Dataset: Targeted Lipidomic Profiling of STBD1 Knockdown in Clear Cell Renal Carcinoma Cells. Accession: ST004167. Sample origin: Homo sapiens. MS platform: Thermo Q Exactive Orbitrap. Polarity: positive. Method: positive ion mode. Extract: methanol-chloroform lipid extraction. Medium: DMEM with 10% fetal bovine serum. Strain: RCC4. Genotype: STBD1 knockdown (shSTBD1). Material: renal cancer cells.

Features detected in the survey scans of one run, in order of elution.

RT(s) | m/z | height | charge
556 | 528.309 | 4.0e4 | -
557 | 912.639 | 7.1e5 | 1
557 | 794.509 | 3.4e5 | 1
557 | 890.657 | 3.1e5 | 1
557 | 522.598 | 1.3e5 | -
557 | 439.213 | 1.1e5 | -
557 | 664.528 | 6.0e4 | -
557 | 771.566 | 5.9e4 | -
557 | 377.326 | 4.3e4 | -
557 | 270.242 | 3.6e4 | -
559 | 926.585 | 9.3e4 | -
559 | 722.511 | 5.1e4 | -
559 | 589.519 | 5.1e4 | -
559 | 275.277 | 3.2e4 | -
561 | 814.511 | 2.2e5 | -
561 | 913.579 | 2.0e5 | -
561 | 1507.089 | 1.2e5 | -
561 | 1529.071 | 1.1e5 | 1
561 | 614.484 | 5.1e4 | -
562 | 824.539 | 6.0e5 | -
562 | 704.558 | 5.7e5 | 1
562 | 1490.115 | 4.0e5 | -
562 | 908.623 | 2.8e5 | -
562 | 806.606 | 2.3e5 | 1
562 | 764.572 | 1.7e5 | -
562 | 841.529 | 1.5e5 | -
562 | 438.379 | 1.4e5 | -
564 | 1516.129 | 6.9e5 | 1
564 | 884.614 | 3.3e5 | -
564 | 676.528 | 2.6e5 | -
564 | 735.641 | 2.0e5 | -
565 | 783.070 | 7.2e5 | -
565 | 1486.119 | 5.0e5 | -
565 | 1485.111 | 2.5e5 | -
568 | 812.543 | 6.1e5 | 1
568 | 1512.136 | 5.4e5 | -
568 | 1623.212 | 5.2e5 | -
568 | 1504.168 | 4.2e5 | 1
568 | 757.625 | 4.0e5 | -
570 | 824.617 | 4.0e5 | 1
570 | 1574.119 | 3.9e5 | -
571 | 816.576 | 5.6e5 | 1
571 | 778.570 | 4.0e5 | -
573 | 786.698 | 5.2e5 | -
573 | 1175.365 | 3.8e5 | 2
573 | 1578.152 | 3.4e5 | -
573 | 1557.663 | 3.0e5 | -
574 | 1581.668 | 2.3e5 | -
574 | 1346.092 | 1.9e5 | -
576 | 1188.373 | 4.3e5 | 2
576 | 551.587 | 3.1e5 | -
576 | 813.973 | 3.0e5 | -
576 | 739.547 | 2.1e5 | -
576 | 200.155 | 1.6e5 | -
577 | 776.558 | 7.2e5 | -
577 | 1536.137 | 5.7e5 | 1
577 | 832.584 | 4.2e5 | 1
577 | 816.610 | 4.2e5 | -
577 | 1511.125 | 3.5e5 | -
577 | 804.576 | 3.5e5 | -
577 | 1201.885 | 3.1e5 | -
577 | 839.627 | 2.8e5 | -
577 | 409.403 | 2.7e5 | -
577 | 1558.119 | 2.4e5 | 1
577 | 785.589 | 2.3e5 | -
579 | 772.524 | 5.4e5 | 1
579 | 796.078 | 4.2e5 | -
579 | 809.084 | 3.7e5 | -
579 | 858.597 | 3.4e5 | -
579 | 702.540 | 3.2e5 | -
580 | 824.557 | 7.2e5 | 1
580 | 876.571 | 7.1e5 | 1
580 | 555.581 | 3.6e5 | -
580 | 867.544 | 2.0e5 | -
580 | 619.566 | 1.7e5 | -
580 | 341.305 | 1.6e5 | -
580 | 840.527 | 1.5e5 | -
582 | 851.558 | 3.0e5 | 1
582 | 520.582 | 2.1e5 | -
582 | 844.657 | 8.6e4 | -
583 | 820.645 | 6.8e5 | 1
583 | 820.583 | 5.6e5 | 1
583 | 1536.185 | 5.1e5 | -
583 | 546.525 | 3.7e5 | -
583 | 748.528 | 3.2e5 | 1
583 | 586.517 | 2.3e5 | -
583 | 548.540 | 2.1e5 | -
583 | 566.551 | 1.2e5 | -
583 | 235.205 | 7.8e4 | -
585 | 888.649 | 3.1e5 | 1
585 | 762.502 | 2.5e5 | 1
585 | 842.626 | 2.5e5 | -
585 | 577.604 | 2.3e5 | -
585 | 1548.094 | 2.3e5 | -
585 | 780.588 | 1.6e5 | -
585 | 1523.083 | 1.2e5 | -
585 | 840.588 | 1.1e5 | -
585 | 705.590 | 8.7e4 | -
586 | 758.606 | 7.2e5 | -
586 | 1504.133 | 5.4e5 | 1
586 | 1526.116 | 4.5e5 | 1
586 | 755.604 | 3.3e5 | -
586 | 1436.068 | 3.0e5 | 1
586 | 1500.098 | 2.7e5 | 1
586 | 1478.114 | 2.3e5 | 1
586 | 554.588 | 1.7e5 | -
586 | 846.659 | 1.2e5 | -
586 | 415.402 | 5.3e4 | -
588 | 688.528 | 4.7e5 | 1
588 | 1550.109 | 1.7e5 | 1
588 | 817.798 | 8.2e4 | -
588 | 394.353 | 5.5e4 | -
589 | 1462.088 | 4.6e5 | 1
589 | 1530.148 | 4.5e5 | 1
589 | 531.498 | 3.5e5 | -
589 | 809.651 | 3.0e5 | -
589 | 1484.070 | 2.9e5 | 1
589 | 1576.129 | 2.3e5 | 1
589 | 783.608 | 2.0e5 | -
589 | 774.541 | 1.6e5 | -
589 | 1508.069 | 1.5e5 | 1
589 | 726.463 | 1.5e5 | -
589 | 1496.104 | 1.4e5 | -
589 | 255.231 | 1.0e5 | -
589 | 283.263 | 7.0e4 | -
591 | 701.410 | 7.2e5 | 1
591 | 607.391 | 6.4e5 | 1
591 | 706.496 | 5.5e5 | -
591 | 627.535 | 5.3e5 | 1
591 | 1534.083 | 4.4e5 | 1
591 | 532.000 | 4.3e5 | -
591 | 778.590 | 3.6e5 | -
591 | 759.610 | 3.5e5 | -
591 | 1440.895 | 3.2e5 | 1
591 | 1462.876 | 2.6e5 | 1
591 | 703.575 | 1.3e5 | -
591 | 341.232 | 1.1e5 | -
591 | 384.347 | 9.3e4 | -
591 | 1563.114 | 8.3e4 | -
591 | 239.149 | 7.1e4 | -
592 | 1510.083 | 5.9e5 | 1
592 | 1552.132 | 4.0e5 | 1
592 | 816.548 | 3.6e5 | -
592 | 799.787 | 2.9e5 | 1
592 | 782.512 | 2.5e5 | -
592 | 1532.067 | 2.1e5 | 1
592 | 755.621 | 2.0e5 | -
592 | 845.676 | 1.9e5 | -
592 | 1561.105 | 1.8e5 | -
592 | 1556.066 | 1.3e5 | 1
592 | 339.289 | 9.6e4 | -
592 | 715.547 | 6.9e4 | -
594 | 788.518 | 4.9e5 | 1
594 | 1285.814 | 4.3e5 | 1
594 | 630.620 | 1.2e5 | -
596 | 850.631 | 1.4e5 | -
596 | 1575.116 | 1.4e5 | -
596 | 401.401 | 1.4e5 | -
596 | 729.560 | 1.2e5 | -
596 | 521.585 | 6.3e4 | -
597 | 1237.816 | 3.0e5 | 1
597 | 1259.799 | 1.8e5 | 1
597 | 846.636 | 1.4e5 | -
597 | 856.506 | 1.2e5 | -
597 | 884.614 | 1.2e5 | 1
597 | 833.589 | 5.1e4 | -
599 | 750.592 | 2.6e5 | 1
599 | 584.573 | 2.1e5 | -
599 | 578.492 | 1.7e5 | -
599 | 406.329 | 1.7e5 | -
599 | 537.536 | 1.2e5 | -
599 | 851.559 | 1.1e5 | -
599 | 858.600 | 9.2e4 | -
599 | 1349.117 | 7.6e4 | -
599 | 780.551 | 7.5e4 | -
599 | 876.648 | 7.1e4 | -
599 | 832.657 | 6.1e4 | -
599 | 691.546 | 5.8e4 | -
599 | 826.559 | 5.2e4 | -
599 | 255.195 | 4.9e4 | -
599 | 377.326 | 3.7e4 | -
599 | 338.093 | 3.6e4 | -
600 | 764.639 | 2.6e5 | 1
600 | 893.561 | 7.6e4 | 1
600 | 716.557 | 5.8e4 | -
600 | 502.317 | 4.0e4 | -
600 | 789.577 | 4.0e4 | -
601 | 714.543 | 1.7e5 | -
601 | 490.499 | 1.3e5 | -
601 | 1520.109 | 1.0e5 | 1
601 | 888.510 | 8.7e4 | -
601 | 270.214 | 8.3e4 | -
601 | 892.557 | 8.2e4 | -
601 | 799.592 | 7.7e4 | -
601 | 840.527 | 7.0e4 | -
601 | 805.581 | 7.0e4 | -
601 | 919.577 | 2.9e4 | -
603 | 820.523 | 3.7e5 | 1
603 | 635.541 | 9.7e4 | -
603 | 508.282 | 8.6e4 | -
603 | 835.564 | 4.7e4 | -
603 | 228.232 | 3.6e4 | -
605 | 816.588 | 2.8e5 | 1
605 | 812.554 | 2.2e5 | 1
605 | 1594.117 | 8.6e4 | 1
605 | 1551.150 | 8.2e4 | -
605 | 223.169 | 7.7e4 | -
605 | 283.227 | 6.9e4 | -
605 | 439.382 | 4.3e4 | -
605 | 270.243 | 3.7e4 | -
606 | 844.616 | 4.4e5 | -
606 | 860.615 | 3.5e5 | 1
606 | 864.571 | 2.8e5 | 1
606 | 748.528 | 1.8e5 | -
606 | 902.587 | 1.4e5 | 1
606 | 605.635 | 1.3e5 | -
606 | 838.573 | 1.0e5 | -
606 | 881.560 | 8.5e4 | 1
606 | 854.541 | 8.2e4 | 1
606 | 802.581 | 7.0e4 | 1
606 | 770.510 | 6.9e4 | -
606 | 279.159 | 4.5e4 | -
606 | 281.247 | 4.2e4 | -
606 | 555.590 | 3.2e4 | -
608 | 730.620 | 5.7e5 | 1
608 | 508.582 | 2.1e5 | -
608 | 538.592 | 2.0e5 | -
608 | 754.728 | 7.5e4 | 1
608 | 413.266 | 4.4e4 | -
609 | 574.518 | 4.9e5 | 1
609 | 552.536 | 2.9e5 | -
609 | 1468.926 | 1.9e5 | -
609 | 1490.909 | 1.7e5 | 1
609 | 663.496 | 1.6e5 | -
609 | 890.586 | 1.4e5 | 1
609 | 658.541 | 1.3e5 | 1
609 | 277.216 | 5.5e4 | -
609 | 233.190 | 3.5e4 | -
611 | 792.588 | 5.1e5 | 1
611 | 848.653 | 4.5e5 | 1
611 | 534.525 | 3.8e5 | 1
611 | 810.559 | 2.4e5 | 1
611 | 758.543 | 2.4e5 | 1
611 | 910.638 | 1.7e5 | 1
611 | 715.719 | 1.4e5 | 1
611 | 828.632 | 1.3e5 | -
611 | 761.552 | 4.9e4 | -
612 | 540.536 | 5.8e5 | 1
612 | 915.594 | 1.8e5 | 1
612 | 893.612 | 1.7e5 | -
612 | 720.657 | 1.3e5 | -
612 | 870.635 | 9.8e4 | 1
612 | 516.514 | 7.3e4 | -
612 | 1129.381 | 6.7e4 | -
612 | 839.576 | 6.3e4 | -
612 | 721.509 | 5.5e4 | -
612 | 454.232 | 5.0e4 | -
612 | 288.922 | 4.1e4 | -
614 | 800.561 | 6.4e5 | -
614 | 820.585 | 2.6e5 | -
614 | 822.541 | 1.7e5 | 1
614 | 784.622 | 1.5e5 | 1
614 | 1514.188 | 1.5e5 | 1
614 | 1466.187 | 1.1e5 | 1
614 | 826.545 | 1.1e5 | 1
614 | 1568.132 | 9.9e4 | 1
614 | 1488.167 | 6.9e4 | 1
614 | 774.056 | 6.4e4 | -
614 | 1128.378 | 6.1e4 | 2
614 | 407.333 | 5.2e4 | -
614 | 384.335 | 4.6e4 | -
614 | 385.295 | 3.1e4 | -
615 | 784.559 | 6.0e5 | 1
615 | 804.592 | 4.0e5 | 1
615 | 1492.205 | 1.7e5 | 1
615 | 1265.847 | 1.5e5 | 1
615 | 689.511 | 1.5e5 | -
615 | 684.557 | 1.3e5 | -
615 | 1288.834 | 8.9e4 | -
615 | 1546.147 | 7.4e4 | 1
615 | 1519.217 | 7.1e4 | -
615 | 638.558 | 5.6e4 | -
615 | 1528.167 | 4.2e4 | 1
617 | 836.576 | 5.4e5 | 1
617 | 676.528 | 5.0e5 | 1
617 | 1154.756 | 2.1e5 | 1
617 | 1132.773 | 1.4e5 | 1
617 | 1141.889 | 1.3e5 | -
617 | 698.509 | 1.2e5 | -
618 | 792.552 | 3.3e5 | 1
618 | 623.523 | 1.4e5 | -
618 | 862.591 | 1.3e5 | -
618 | 747.553 | 9.4e4 | -
618 | 814.533 | 8.3e4 | -
618 | 1561.129 | 7.9e4 | -
618 | 789.087 | 5.5e4 | -
618 | 229.143 | 4.6e4 | -
618 | 584.472 | 4.6e4 | -
618 | 284.295 | 4.1e4 | -
620 | 845.619 | 2.3e5 | -
620 | 1470.122 | 2.0e5 | 1
620 | 754.535 | 1.8e5 | 1
620 | 1492.105 | 1.3e5 | 1
620 | 629.550 | 1.0e5 | -
620 | 814.495 | 1.0e5 | -
620 | 1128.737 | 9.1e4 | -
620 | 237.185 | 6.0e4 | -
620 | 1444.107 | 5.4e4 | -
622 | 746.510 | 4.1e5 | 1
622 | 732.590 | 3.3e5 | 1
622 | 1448.140 | 1.9e5 | 1
622 | 803.663 | 1.8e5 | -
622 | 591.535 | 1.8e5 | -
622 | 1426.061 | 1.7e5 | 1
622 | 888.643 | 1.3e5 | -
622 | 1485.108 | 9.8e4 | 1
622 | 789.649 | 9.5e4 | -
622 | 1449.047 | 7.4e4 | -
622 | 1495.115 | 7.1e4 | 1
622 | 502.316 | 6.6e4 | -
622 | 1519.118 | 5.9e4 | -
622 | 1156.760 | 5.9e4 | -
622 | 1510.115 | 4.7e4 | -
622 | 1523.134 | 4.6e4 | -
622 | 1534.119 | 4.5e4 | -
622 | 978.882 | 3.2e4 | -
623 | 826.632 | 4.5e5 | 1
623 | 561.524 | 4.2e5 | 1
623 | 1454.095 | 3.8e5 | 1
623 | 480.309 | 3.6e5 | 1
623 | 1404.081 | 2.7e5 | 1
623 | 339.289 | 2.7e5 | 1
623 | 462.298 | 2.6e5 | -
623 | 364.261 | 2.0e5 | -
623 | 611.540 | 1.9e5 | 1
623 | 804.663 | 1.6e5 | -
623 | 1476.074 | 1.5e5 | 1
623 | 593.634 | 1.5e5 | 1
623 | 1498.155 | 1.4e5 | 1
623 | 502.293 | 1.3e5 | -
623 | 1520.138 | 1.2e5 | 1
623 | 361.274 | 1.1e5 | -
623 | 806.604 | 1.1e5 | -
623 | 740.497 | 1.1e5 | -
623 | 1525.175 | 9.1e4 | -
623 | 285.242 | 5.9e4 | -
623 | 1512.130 | 5.6e4 | -
623 | 1498.064 | 5.4e4 | -
623 | 781.554 | 4.7e4 | -
623 | 1475.158 | 4.6e4 | -
623 | 617.552 | 4.5e4 | -
623 | 369.352 | 4.4e4 | -
623 | 327.216 | 3.7e4 | -
625 | 550.629 | 6.4e5 | 1
625 | 796.524 | 3.4e5 | 1
625 | 862.632 | 2.0e5 | 1
625 | 966.686 | 2.0e5 | 1
625 | 1480.109 | 1.8e5 | 1
625 | 1504.107 | 1.8e5 | 1
625 | 1530.123 | 1.4e5 | 1
625 | 484.283 | 1.3e5 | -
625 | 853.680 | 1.2e5 | -
625 | 1502.090 | 1.1e5 | 1
625 | 392.292 | 1.0e5 | -
625 | 1430.094 | 9.5e4 | -
625 | 859.845 | 8.2e4 | 1
625 | 944.704 | 7.5e4 | -
625 | 637.556 | 6.9e4 | -
625 | 817.798 | 5.8e4 | -
625 | 283.190 | 5.2e4 | -
625 | 318.300 | 4.9e4 | -
625 | 228.105 | 4.5e4 | -
625 | 716.558 | 4.3e4 | -
625 | 474.285 | 4.2e4 | -
625 | 246.242 | 3.1e4 | -
625 | 1533.118 | 2.8e4 | -
625 | 213.112 | 2.8e4 | -
626 | 800.558 | 6.9e5 | 1
626 | 750.538 | 4.7e5 | 1
626 | 678.543 | 3.2e5 | -
626 | 940.670 | 2.8e5 | 1
626 | 659.598 | 1.8e5 | 1
626 | 918.688 | 1.4e5 | -
626 | 510.525 | 1.3e5 | -
626 | 430.426 | 1.0e5 | -
626 | 587.541 | 8.5e4 | -
626 | 864.510 | 7.7e4 | -
626 | 700.526 | 7.0e4 | -
626 | 1542.114 | 5.9e4 | 1
626 | 302.305 | 5.8e4 | -
626 | 293.211 | 4.7e4 | -
626 | 285.206 | 4.2e4 | -
626 | 299.222 | 4.1e4 | -
628 | 912.646 | 1.9e5 | 1
628 | 822.540 | 1.8e5 | -
628 | 772.526 | 1.8e5 | 1
628 | 226.180 | 5.0e4 | -
628 | 208.133 | 2.9e4 | -
629 | 886.630 | 5.3e5 | 1
629 | 807.637 | 2.0e5 | 1
